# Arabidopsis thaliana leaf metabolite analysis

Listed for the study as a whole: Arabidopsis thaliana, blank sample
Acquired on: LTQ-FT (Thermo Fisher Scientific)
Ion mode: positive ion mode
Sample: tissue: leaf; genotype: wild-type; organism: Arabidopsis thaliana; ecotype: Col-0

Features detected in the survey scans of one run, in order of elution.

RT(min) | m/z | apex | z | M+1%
21.89 | 907.273 | 2.7e5 | 1 | 40
21.89 | 511.145 | 1.6e5 | 1 | 21
21.89 | 987.230 | 1.2e5 | 1 | 40
21.89 | 252.109 | 8.3e4 | - | -
21.89 | 1118.722 | 8.2e4 | - | -
21.89 | 929.255 | 6.3e4 | - | -
21.89 | 1004.256 | 5.8e4 | 1 | 42
21.89 | 1041.149 | 4.7e4 | - | -
21.91 | 415.165 | 1.1e5 | 1 | 7
21.91 | 516.100 | 8.4e4 | 1 | 20
21.91 | 494.118 | 5.8e4 | - | -
21.91 | 1009.213 | 5.6e4 | - | -
21.92 | 532.065 | 5.3e4 | - | -
21.95 | 309.999 | 6.5e4 | - | -
22.03 | 235.181 | 1.5e5 | - | -
22.03 | 308.001 | 7.7e4 | - | -
22.09 | 235.181 | 7.6e4 | - | -
22.14 | 308.001 | 4.9e4 | - | -
22.30 | 235.180 | 1.6e5 | - | -
22.32 | 309.998 | 6.5e4 | - | -
22.40 | 1125.684 | 1.2e5 | - | -
22.41 | 235.180 | 1.5e5 | - | -
22.44 | 235.181 | 1.4e5 | - | -
22.53 | 235.180 | 1.3e5 | 1 | 25
22.69 | 235.181 | 1.5e5 | 1 | 17
22.69 | 308.001 | 7.4e4 | - | -
22.78 | 235.181 | 1.3e5 | 1 | 20
22.78 | 308.001 | 5.3e4 | - | -
22.79 | 309.999 | 4.9e4 | - | -
22.87 | 235.181 | 1.7e5 | - | -
22.96 | 810.414 | 1.2e5 | - | -
23.04 | 235.179 | 4.6e4 | - | -
23.05 | 810.916 | 1.1e5 | 1 | 17
23.05 | 309.998 | 8.4e4 | - | -
23.14 | 811.418 | 5.1e4 | - | -
23.31 | 1119.726 | 6.0e4 | - | -
23.33 | 1102.699 | 1.2e5 | - | -
23.33 | 309.998 | 7.1e4 | - | -
23.33 | 528.042 | 5.1e4 | - | -
23.33 | 952.103 | 4.5e4 | 1 | 42
